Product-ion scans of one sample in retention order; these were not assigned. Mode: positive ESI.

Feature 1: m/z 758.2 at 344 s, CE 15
<peaks>
281.0 ... 100
341.0 ... 37
758.2 ... 32
147.1 ... 28
283.0 ... 27
282.0 ... 27
327.0 ... 23
221.1 ... 23
429.1 ... 20
504.1 ... 20
</peaks>

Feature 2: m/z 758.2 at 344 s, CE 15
<peaks>
281.0 ... 100
341.0 ... 38
282.0 ... 34
147.1 ... 24
221.1 ... 21
503.1 ... 20
283.0 ... 16
73.0 ... 15
355.1 ... 15
342.0 ... 14
</peaks>

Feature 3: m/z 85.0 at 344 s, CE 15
<peaks>
66.2 ... 100
65.0 ... 98
63.9 ... 75
73.9 ... 69
59.1 ... 61
76.1 ... 59
56.3 ... 58
79.5 ... 55
57.9 ... 51
61.7 ... 41
</peaks>

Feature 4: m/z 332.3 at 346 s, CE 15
<peaks>
332.3 ... 100
240.3 ... 65
332.3 ... 39
91.1 ... 30
240.3 ... 13
104.9 ... 12
241.3 ... 9
261.1 ... 8
138.9 ... 7
219.0 ... 6
</peaks>

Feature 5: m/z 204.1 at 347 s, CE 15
<peaks>
204.1 ... 100
85.0 ... 62
104.5 ... 39
86.0 ... 28
113.2 ... 23
145.1 ... 21
186.1 ... 20
86.3 ... 17
173.1 ... 16
198.4 ... 15
</peaks>

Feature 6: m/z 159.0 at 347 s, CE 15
<peaks>
131.0 ... 100
90.6 ... 97
63.0 ... 70
156.4 ... 70
132.6 ... 55
113.0 ... 52
77.0 ... 45
85.2 ... 45
92.5 ... 42
</peaks>

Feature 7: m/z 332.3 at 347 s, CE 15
<peaks>
332.3 ... 100
240.3 ... 46
91.1 ... 22
157.0 ... 8
241.3 ... 8
163.0 ... 6
321.3 ... 4
165.0 ... 3
92.1 ... 3
123.0 ... 3
</peaks>

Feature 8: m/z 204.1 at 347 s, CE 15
<peaks>
85.0 ... 100
77.0 ... 20
107.0 ... 12
145.0 ... 9
204.1 ... 8
85.2 ... 7
111.0 ... 7
121.0 ... 6
84.1 ... 6
161.0 ... 6
</peaks>

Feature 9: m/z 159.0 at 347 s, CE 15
<peaks>
74.1 ... 100
85.2 ... 42
113.0 ... 40
55.5 ... 33
117.0 ... 33
</peaks>

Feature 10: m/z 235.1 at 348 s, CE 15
<peaks>
74.3 ... 100
111.5 ... 100
161.9 ... 84
80.1 ... 76
119.7 ... 61
77.5 ... 57
98.9 ... 56
61.8 ... 55
77.8 ... 51
157.0 ... 50
</peaks>

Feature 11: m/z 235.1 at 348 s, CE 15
<peaks>
121.1 ... 100
133.0 ... 83
138.9 ... 70
156.2 ... 68
157.0 ... 68
127.6 ... 62
207.5 ... 62
124.9 ... 55
133.0 ... 51
165.0 ... 43
</peaks>

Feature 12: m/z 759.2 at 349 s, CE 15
<peaks>
281.0 ... 100
147.1 ... 45
415.0 ... 32
221.1 ... 30
283.0 ... 27
343.0 ... 25
341.0 ... 21
759.2 ... 21
429.1 ... 20
355.1 ... 18
</peaks>

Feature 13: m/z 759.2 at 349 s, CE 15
<peaks>
281.0 ... 100
341.0 ... 47
147.1 ... 37
759.2 ... 35
343.0 ... 22
416.0 ... 19
566.2 ... 18
329.0 ... 17
221.1 ... 16
267.0 ... 16
</peaks>

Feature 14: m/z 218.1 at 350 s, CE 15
<peaks>
85.0 ... 100
144.1 ... 18
160.1 ... 7
84.1 ... 7
86.0 ... 6
218.1 ... 6
52.5 ... 6
218.1 ... 6
197.2 ... 5
85.3 ... 4
</peaks>

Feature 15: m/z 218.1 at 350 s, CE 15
<peaks>
85.0 ... 100
144.1 ... 24
159.1 ... 18
218.1 ... 15
86.0 ... 9
99.2 ... 7
161.1 ... 6
84.1 ... 5
165.1 ... 5
85.5 ... 4
</peaks>

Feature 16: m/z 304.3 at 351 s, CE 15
<peaks>
304.3 ... 100
212.2 ... 55
273.3 ... 42
59.5 ... 38
86.3 ... 30
200.4 ... 29
154.5 ... 27
282.9 ... 24
277.8 ... 23
90.1 ... 22
</peaks>

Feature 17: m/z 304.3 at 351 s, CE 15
<peaks>
212.2 ... 100
304.3 ... 81
91.1 ... 40
279.1 ... 34
293.2 ... 32
129.8 ... 29
273.1 ... 29
208.3 ... 25
202.0 ... 20
285.1 ... 20
</peaks>

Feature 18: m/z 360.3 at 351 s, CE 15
<peaks>
360.3 ... 100
268.3 ... 79
96.8 ... 40
355.8 ... 39
91.1 ... 31
276.3 ... 30
182.8 ... 25
258.0 ... 25
181.2 ... 24
219.9 ... 23
</peaks>

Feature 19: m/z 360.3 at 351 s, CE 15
<peaks>
360.3 ... 100
268.3 ... 48
268.3 ... 41
265.6 ... 23
195.1 ... 21
228.5 ... 21
357.0 ... 20
360.7 ... 19
333.6 ... 18
329.1 ... 18
</peaks>

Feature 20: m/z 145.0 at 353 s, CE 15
<peaks>
103.9 ... 100
114.5 ... 98
137.3 ... 48
75.0 ... 44
103.0 ... 44
142.8 ... 43
66.4 ... 39
97.3 ... 39
94.6 ... 38
103.3 ... 34
</peaks>

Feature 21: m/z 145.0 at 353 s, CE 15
<peaks>
104.8 ... 100
77.0 ... 44
107.0 ... 36
88.3 ... 31
82.2 ... 26
122.5 ... 23
81.1 ... 22
</peaks>

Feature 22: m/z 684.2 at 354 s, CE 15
<peaks>
341.0 ... 100
221.1 ... 74
355.1 ... 63
429.1 ... 50
342.0 ... 38
207.0 ... 30
267.0 ... 29
281.0 ... 24
430.1 ... 23
430.1 ... 23
</peaks>

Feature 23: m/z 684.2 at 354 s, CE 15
<peaks>
341.0 ... 100
355.1 ... 78
342.0 ... 59
429.1 ... 53
221.1 ... 37
207.0 ... 36
341.0 ... 31
356.1 ... 24
267.0 ... 22
325.0 ... 19
</peaks>

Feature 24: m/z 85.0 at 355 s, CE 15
<peaks>
83.4 ... 100
72.6 ... 75
77.1 ... 70
62.9 ... 64
61.8 ... 58
71.2 ... 48
60.4 ... 46
62.3 ... 42
70.1 ... 42
72.7 ... 39
</peaks>

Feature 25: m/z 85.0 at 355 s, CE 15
<peaks>
74.6 ... 100
</peaks>

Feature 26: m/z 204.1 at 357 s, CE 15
<peaks>
85.0 ... 100
118.9 ... 25
204.1 ... 22
95.9 ... 19
127.5 ... 18
162.7 ... 15
58.2 ... 14
99.9 ... 14
144.1 ... 14
78.0 ... 14
</peaks>

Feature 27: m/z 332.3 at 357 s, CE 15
<peaks>
332.3 ... 100
240.3 ... 48
91.1 ... 30
241.3 ... 12
240.3 ... 11
116.0 ... 6
219.0 ... 6
184.0 ... 6
157.0 ... 5
241.3 ... 5
</peaks>

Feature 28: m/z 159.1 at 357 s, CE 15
<peaks>
78.0 ... 100
159.0 ... 80
151.5 ... 77
59.1 ... 61
85.0 ... 59
132.0 ... 55
121.0 ... 39
</peaks>

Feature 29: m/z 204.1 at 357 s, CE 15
<peaks>
85.0 ... 100
86.0 ... 7
90.9 ... 6
61.0 ... 6
190.7 ... 5
204.1 ... 5
63.0 ... 5
</peaks>

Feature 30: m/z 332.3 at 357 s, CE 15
<peaks>
332.3 ... 100
240.3 ... 57
91.1 ... 19
241.3 ... 12
176.2 ... 5
79.1 ... 5
92.1 ... 4
139.0 ... 4
191.0 ... 4
189.0 ... 3
</peaks>

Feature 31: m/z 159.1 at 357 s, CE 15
<peaks>
102.1 ... 100
79.0 ... 82
73.3 ... 59
96.4 ... 53
102.0 ... 44
108.8 ... 41
</peaks>

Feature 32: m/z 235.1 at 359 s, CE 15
<peaks>
139.0 ... 100
158.5 ... 65
75.0 ... 50
88.3 ... 40
165.0 ... 28
156.0 ... 26
175.0 ... 21
</peaks>

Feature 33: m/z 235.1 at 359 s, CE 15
<peaks>
138.9 ... 100
139.0 ... 94
106.1 ... 70
137.1 ... 54
179.1 ... 48
79.0 ... 42
141.0 ... 38
152.1 ... 36
166.1 ... 36
113.3 ... 28
</peaks>

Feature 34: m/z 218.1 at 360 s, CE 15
<peaks>
85.0 ... 100
86.0 ... 14
144.1 ... 14
218.1 ... 8
115.4 ... 5
194.9 ... 5
94.8 ... 4
135.6 ... 4
136.5 ... 3
196.3 ... 3
</peaks>

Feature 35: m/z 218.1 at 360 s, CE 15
<peaks>
85.0 ... 100
218.1 ... 22
144.1 ... 9
146.8 ... 6
144.1 ... 5
84.1 ... 5
115.0 ... 4
145.1 ... 4
159.1 ... 3
107.1 ... 3
</peaks>

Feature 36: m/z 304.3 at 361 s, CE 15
<peaks>
304.3 ... 100
212.2 ... 62
73.4 ... 47
165.3 ... 42
144.5 ... 37
84.9 ... 36
116.6 ... 36
167.3 ... 33
98.9 ... 31
100.5 ... 31
</peaks>

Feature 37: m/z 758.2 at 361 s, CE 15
<peaks>
281.0 ... 100
341.0 ... 61
147.1 ... 58
758.2 ... 30
282.0 ... 29
342.0 ... 26
415.0 ... 23
758.2 ... 23
283.0 ... 21
221.1 ... 20
</peaks>

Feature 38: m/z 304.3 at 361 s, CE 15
<peaks>
304.3 ... 100
91.1 ... 95
212.2 ... 56
274.2 ... 31
162.3 ... 26
212.8 ... 26
243.7 ... 24
298.9 ... 23
287.2 ... 22
173.6 ... 19
</peaks>

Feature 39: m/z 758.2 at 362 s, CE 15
<peaks>
281.0 ... 100
341.0 ... 66
207.0 ... 30
327.0 ... 26
283.0 ... 23
282.0 ... 22
415.0 ... 20
429.1 ... 17
355.1 ... 16
758.2 ... 13
</peaks>

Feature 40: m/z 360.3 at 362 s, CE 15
<peaks>
360.3 ... 100
268.3 ... 54
360.4 ... 38
230.2 ... 17
137.2 ... 17
120.9 ... 14
110.7 ... 14
199.0 ... 14
116.6 ... 13
142.4 ... 13
</peaks>

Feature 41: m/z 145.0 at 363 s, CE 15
<peaks>
60.2 ... 100
51.7 ... 62
111.5 ... 48
65.8 ... 36
141.2 ... 26
132.5 ... 24
112.5 ... 24
136.8 ... 24
53.4 ... 23
61.3 ... 23
</peaks>

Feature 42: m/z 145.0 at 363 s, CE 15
<peaks>
84.1 ... 100
76.5 ... 85
57.6 ... 80
50.1 ... 58
126.1 ... 58
66.8 ... 54
</peaks>

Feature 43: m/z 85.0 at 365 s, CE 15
<peaks>
81.6 ... 100
65.8 ... 80
82.7 ... 41
81.5 ... 40
76.0 ... 34
51.0 ... 33
69.2 ... 29
74.8 ... 28
64.7 ... 24
80.2 ... 22
</peaks>

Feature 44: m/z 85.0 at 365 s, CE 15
<peaks>
82.8 ... 100
55.2 ... 60
66.2 ... 42
57.4 ... 36
60.9 ... 28
</peaks>

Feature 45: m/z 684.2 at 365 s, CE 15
<peaks>
341.0 ... 100
429.1 ... 57
147.1 ... 29
684.2 ... 29
207.0 ... 27
221.1 ... 23
221.1 ... 22
252.6 ... 21
282.0 ... 19
355.1 ... 18
</peaks>

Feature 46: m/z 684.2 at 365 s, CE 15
<peaks>
341.0 ... 100
429.1 ... 90
207.0 ... 76
221.1 ... 59
267.0 ... 44
341.0 ... 36
342.0 ... 31
147.1 ... 29
281.0 ... 28
430.1 ... 23
</peaks>

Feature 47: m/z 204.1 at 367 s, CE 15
<peaks>
85.0 ... 100
204.1 ... 30
144.1 ... 29
188.5 ... 25
67.9 ... 18
129.1 ... 15
84.1 ... 15
156.8 ... 14
176.7 ... 13
181.5 ... 13
</peaks>

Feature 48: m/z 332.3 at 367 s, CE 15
<peaks>
332.3 ... 100
240.3 ... 29
91.1 ... 20
241.3 ... 17
138.9 ... 10
240.3 ... 6
219.0 ... 4
139.9 ... 3
157.0 ... 3
237.0 ... 2
</peaks>

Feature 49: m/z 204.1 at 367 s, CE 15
<peaks>
85.0 ... 100
204.1 ... 8
161.0 ... 7
145.0 ... 5
158.9 ... 4
77.1 ... 4
170.1 ... 4
69.0 ... 4
</peaks>

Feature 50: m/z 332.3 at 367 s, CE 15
<peaks>
332.3 ... 100
240.3 ... 47
91.1 ... 22
241.3 ... 17
138.9 ... 14
219.0 ... 5
92.1 ... 5
177.0 ... 3
85.0 ... 3
157.0 ... 3
</peaks>

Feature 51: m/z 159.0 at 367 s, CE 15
<peaks>
85.0 ... 100
117.0 ... 90
142.0 ... 83
101.0 ... 52
131.0 ... 43
113.0 ... 40
141.0 ... 33
87.0 ... 31
79.0 ... 29
133.0 ... 28
</peaks>

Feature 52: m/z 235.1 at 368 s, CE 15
<peaks>
171.7 ... 100
182.6 ... 56
226.7 ... 49
138.7 ... 45
113.7 ... 38
73.2 ... 35
175.8 ... 31
183.2 ... 31
172.6 ... 30
82.9 ... 29
</peaks>

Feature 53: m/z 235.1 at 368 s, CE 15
<peaks>
142.3 ... 100
139.0 ... 58
62.2 ... 54
138.9 ... 52
152.1 ... 44
137.0 ... 35
132.0 ... 32
233.1 ... 27
127.5 ... 26
157.2 ... 26
</peaks>

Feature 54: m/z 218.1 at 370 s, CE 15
<peaks>
98.0 ... 100
57.8 ... 92
85.0 ... 91
183.5 ... 85
73.3 ... 81
147.1 ... 75
198.3 ... 61
120.4 ... 59
166.8 ... 59
98.8 ... 54
</peaks>

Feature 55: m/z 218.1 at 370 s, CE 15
<peaks>
85.0 ... 100
113.0 ... 78
62.9 ... 44
203.8 ... 38
117.0 ... 33
158.8 ... 33
184.7 ... 33
196.7 ... 32
183.1 ... 31
190.5 ... 27
</peaks>

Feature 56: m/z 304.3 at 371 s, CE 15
<peaks>
72.8 ... 100
205.9 ... 86
115.0 ... 69
271.5 ... 66
91.1 ... 58
202.9 ... 49
117.6 ... 45
291.8 ... 34
225.6 ... 33
139.8 ... 32
</peaks>

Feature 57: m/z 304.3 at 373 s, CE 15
<peaks>
212.2 ... 100
304.3 ... 51
237.0 ... 46
304.3 ... 44
91.1 ... 26
265.0 ... 25
97.1 ... 14
163.0 ... 14
126.7 ... 11
264.2 ... 10
</peaks>

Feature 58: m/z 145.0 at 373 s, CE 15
<peaks>
50.4 ... 100
137.6 ... 86
115.4 ... 82
122.4 ... 71
129.3 ... 69
131.9 ... 69
86.9 ... 65
106.0 ... 63
63.9 ... 59
60.7 ... 53
</peaks>

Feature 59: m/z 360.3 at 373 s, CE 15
<peaks>
360.4 ... 100
268.3 ... 47
51.3 ... 14
91.1 ... 13
210.1 ... 10
60.1 ... 9
244.1 ... 9
279.1 ... 8
295.7 ... 8
344.6 ... 8
</peaks>

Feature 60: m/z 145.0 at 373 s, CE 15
<peaks>
124.4 ... 100
119.0 ... 85
104.0 ... 69
96.3 ... 62
98.3 ... 55
</peaks>

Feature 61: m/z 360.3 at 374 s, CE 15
<peaks>
360.3 ... 100
268.3 ... 37
218.2 ... 22
330.6 ... 11
183.3 ... 10
279.1 ... 8
268.3 ... 8
191.0 ... 8
154.2 ... 8
165.9 ... 6
</peaks>

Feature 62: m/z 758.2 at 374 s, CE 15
<peaks>
281.0 ... 100
341.0 ... 53
221.1 ... 40
282.0 ... 31
342.0 ... 27
355.1 ... 25
503.1 ... 22
283.0 ... 17
324.4 ... 15
147.1 ... 14
</peaks>

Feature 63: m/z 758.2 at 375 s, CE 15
<peaks>
281.0 ... 100
341.0 ... 68
282.0 ... 55
758.2 ... 47
342.0 ... 42
221.1 ... 42
580.0 ... 27
207.0 ... 27
503.1 ... 27
429.1 ... 23
</peaks>

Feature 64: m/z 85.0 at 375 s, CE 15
<peaks>
52.5 ... 100
54.7 ... 91
65.8 ... 67
63.7 ... 66
65.7 ... 51
68.9 ... 50
64.3 ... 45
79.0 ... 44
80.8 ... 40
84.9 ... 40
</peaks>

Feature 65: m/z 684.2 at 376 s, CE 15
<peaks>
341.0 ... 100
429.1 ... 41
267.0 ... 32
207.0 ... 28
684.2 ... 26
281.0 ... 26
221.1 ... 25
430.1 ... 24
541.4 ... 22
605.0 ... 21
</peaks>

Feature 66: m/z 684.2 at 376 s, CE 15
<peaks>
341.0 ... 100
221.1 ... 96
207.0 ... 64
281.0 ... 51
355.1 ... 45
155.1 ... 33
429.1 ... 28
430.1 ... 27
357.1 ... 26
129.5 ... 25
</peaks>

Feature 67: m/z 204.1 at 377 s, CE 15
<peaks>
85.0 ... 100
144.1 ... 30
204.1 ... 15
144.5 ... 8
196.1 ... 7
131.6 ... 7
57.7 ... 6
95.9 ... 6
129.1 ... 6
74.1 ... 6
</peaks>

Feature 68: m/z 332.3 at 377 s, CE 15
<peaks>
332.3 ... 100
240.3 ... 37
91.1 ... 19
241.3 ... 9
241.3 ... 9
139.0 ... 5
138.9 ... 4
324.6 ... 3
123.0 ... 3
261.0 ... 3
</peaks>

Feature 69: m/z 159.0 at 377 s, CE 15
<peaks>
103.0 ... 100
115.0 ... 82
87.0 ... 51
87.0 ... 48
113.0 ... 46
127.0 ... 44
131.0 ... 43
129.0 ... 39
101.0 ... 36
</peaks>

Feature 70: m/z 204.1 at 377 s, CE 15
<peaks>
85.0 ... 100
204.1 ... 28
84.1 ... 16
144.1 ... 13
165.0 ... 8
201.5 ... 7
59.1 ... 7
145.0 ... 6
85.5 ... 5
108.5 ... 5
</peaks>

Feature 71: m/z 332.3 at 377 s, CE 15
<peaks>
332.3 ... 100
240.3 ... 63
91.1 ... 14
241.3 ... 10
138.9 ... 8
231.0 ... 7
261.1 ... 5
119.1 ... 4
256.8 ... 4
179.0 ... 4
</peaks>

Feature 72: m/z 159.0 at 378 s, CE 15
<peaks>
127.0 ... 100
129.0 ... 100
81.0 ... 83
103.0 ... 55
159.0 ... 52
</peaks>

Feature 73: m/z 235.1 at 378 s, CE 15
<peaks>
79.1 ... 100
56.3 ... 55
232.7 ... 53
235.1 ... 45
133.8 ... 42
63.8 ... 37
155.4 ... 35
76.2 ... 32
70.5 ... 32
178.4 ... 30
</peaks>

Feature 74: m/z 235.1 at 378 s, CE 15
<peaks>
230.3 ... 100
235.1 ... 87
201.0 ... 85
102.3 ... 69
235.1 ... 59
104.3 ... 51
64.2 ... 50
139.0 ... 49
152.7 ... 49
165.0 ... 49
</peaks>

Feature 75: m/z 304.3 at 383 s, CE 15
<peaks>
295.5 ... 100
59.0 ... 76
249.9 ... 76
281.9 ... 71
304.3 ... 70
61.7 ... 67
304.3 ... 67
158.0 ... 64
50.9 ... 63
186.8 ... 60
</peaks>

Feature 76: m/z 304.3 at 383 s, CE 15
<peaks>
304.3 ... 100
212.2 ... 49
138.9 ... 45
149.4 ... 45
304.3 ... 43
144.0 ... 36
57.9 ... 24
196.0 ... 21
231.1 ... 21
261.9 ... 20
</peaks>

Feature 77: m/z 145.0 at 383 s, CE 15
<peaks>
56.5 ... 100
63.5 ... 93
60.8 ... 89
57.4 ... 79
115.4 ... 74
84.1 ... 68
86.0 ... 64
81.4 ... 61
64.5 ... 59
116.3 ... 58
</peaks>

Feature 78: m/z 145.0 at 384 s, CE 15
<peaks>
104.8 ... 100
52.6 ... 87
58.9 ... 64
109.4 ... 59
</peaks>

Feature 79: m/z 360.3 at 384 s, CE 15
<peaks>
268.3 ... 100
360.3 ... 68
91.1 ... 55
127.7 ... 49
360.4 ... 48
81.0 ... 48
183.0 ... 38
201.5 ... 35
313.1 ... 35
350.4 ... 30
</peaks>

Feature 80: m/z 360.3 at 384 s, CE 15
<peaks>
360.4 ... 100
268.3 ... 40
166.7 ... 18
269.3 ... 12
206.0 ... 12
287.1 ... 9
60.7 ... 8
360.2 ... 8
277.0 ... 8
191.0 ... 7
</peaks>

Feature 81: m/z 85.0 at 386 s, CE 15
<peaks>
61.9 ... 100
80.0 ... 100
74.9 ... 100
60.3 ... 63
71.0 ... 60
62.6 ... 44
69.7 ... 35
56.3 ... 32
67.2 ... 31
54.3 ... 23
</peaks>

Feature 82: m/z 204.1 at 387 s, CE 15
<peaks>
85.0 ... 100
144.1 ... 18
86.0 ... 11
89.2 ... 10
95.2 ... 10
140.5 ... 10
204.1 ... 10
60.9 ... 9
146.0 ... 9
204.1 ... 9
</peaks>

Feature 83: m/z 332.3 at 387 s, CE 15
<peaks>
332.3 ... 100
240.3 ... 44
91.1 ... 38
159.0 ... 9
92.1 ... 8
241.3 ... 6
138.9 ... 6
261.1 ... 5
219.0 ... 5
332.7 ... 5
</peaks>

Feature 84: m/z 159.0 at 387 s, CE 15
<peaks>
134.9 ... 100
117.0 ... 78
113.0 ... 46
93.0 ... 41
159.0 ... 41
129.3 ... 38
127.0 ... 29
76.8 ... 25
111.0 ... 24
113.0 ... 16
</peaks>

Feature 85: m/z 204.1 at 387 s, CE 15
<peaks>
85.0 ... 100
204.1 ... 31
144.1 ... 25
86.0 ... 17
84.1 ... 11
57.0 ... 10
61.1 ... 9
145.0 ... 7
65.9 ... 5
84.1 ... 5
</peaks>

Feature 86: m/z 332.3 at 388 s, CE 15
<peaks>
332.3 ... 100
240.3 ... 35
91.1 ... 30
240.3 ... 25
241.3 ... 18
261.1 ... 7
138.9 ... 7
163.0 ... 6
191.0 ... 6
149.0 ... 4
</peaks>

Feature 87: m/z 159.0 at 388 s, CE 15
<peaks>
117.0 ... 100
133.0 ... 97
103.0 ... 69
159.0 ... 55
</peaks>

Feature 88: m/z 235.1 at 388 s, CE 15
<peaks>
69.2 ... 100
61.4 ... 99
78.9 ... 75
57.5 ... 73
153.4 ... 72
95.4 ... 52
101.2 ... 51
109.4 ... 49
58.3 ... 48
207.6 ... 48
</peaks>

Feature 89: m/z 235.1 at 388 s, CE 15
<peaks>
203.8 ... 100
139.0 ... 79
235.1 ... 79
165.0 ... 72
127.2 ... 71
85.2 ... 64
142.2 ... 64
145.3 ... 62
195.4 ... 59
166.9 ... 49
</peaks>

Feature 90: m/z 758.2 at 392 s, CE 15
<peaks>
281.0 ... 100
341.0 ... 84
221.1 ... 49
207.0 ... 42
282.0 ... 30
355.1 ... 30
147.1 ... 28
758.2 ... 28
342.0 ... 27
415.0 ... 24
</peaks>

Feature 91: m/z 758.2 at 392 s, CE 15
<peaks>
281.0 ... 100
341.0 ... 64
342.0 ... 28
281.0 ... 26
283.0 ... 23
282.0 ... 21
503.1 ... 20
758.2 ... 18
429.1 ... 17
355.1 ... 17
</peaks>

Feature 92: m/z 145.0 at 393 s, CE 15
<peaks>
139.5 ... 100
129.3 ... 58
106.8 ... 51
93.9 ... 41
105.2 ... 41
108.2 ... 40
121.0 ... 37
117.5 ... 34
131.9 ... 33
120.2 ... 33
</peaks>

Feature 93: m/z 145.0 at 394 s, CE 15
<peaks>
89.1 ... 100
62.2 ... 75
130.2 ... 50
</peaks>

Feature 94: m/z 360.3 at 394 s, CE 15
<peaks>
360.3 ... 100
91.1 ... 39
268.3 ... 30
184.5 ... 26
360.4 ... 22
121.5 ... 21
119.6 ... 19
284.1 ... 18
95.1 ... 16
141.7 ... 14
</peaks>

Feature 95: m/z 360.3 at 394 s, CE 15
<peaks>
360.3 ... 100
268.3 ... 33
288.8 ... 19
104.9 ... 16
150.2 ... 15
91.1 ... 15
270.3 ... 14
271.1 ... 13
150.1 ... 12
238.1 ... 9
</peaks>

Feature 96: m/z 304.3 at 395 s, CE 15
<peaks>
304.3 ... 100
212.2 ... 66
199.9 ... 61
91.1 ... 60
107.2 ... 60
71.7 ... 58
67.2 ... 54
66.3 ... 52
189.1 ... 52
275.7 ... 48
</peaks>

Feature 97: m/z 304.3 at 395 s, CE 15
<peaks>
304.3 ... 100
91.1 ... 94
139.4 ... 82
288.2 ... 56
153.6 ... 46
189.0 ... 43
244.1 ... 43
185.6 ... 42
138.2 ... 40
213.2 ... 36
</peaks>

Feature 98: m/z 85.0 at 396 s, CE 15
<peaks>
55.3 ... 100
65.4 ... 83
59.1 ... 65
80.5 ... 62
74.8 ... 56
79.9 ... 56
75.9 ... 54
82.3 ... 52
50.8 ... 44
68.2 ... 37
</peaks>

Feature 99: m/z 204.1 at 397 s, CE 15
<peaks>
85.0 ... 100
204.1 ... 24
144.1 ... 12
100.7 ... 8
84.1 ... 8
194.3 ... 8
86.0 ... 7
201.0 ... 7
155.0 ... 7
89.7 ... 6
</peaks>

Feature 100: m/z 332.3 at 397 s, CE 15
<peaks>
332.3 ... 100
240.3 ... 60
91.1 ... 20
241.3 ... 19
241.3 ... 6
219.0 ... 5
241.7 ... 5
157.0 ... 4
240.4 ... 4
177.0 ... 4
</peaks>

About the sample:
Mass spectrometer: Waters SYNAPT G2-S
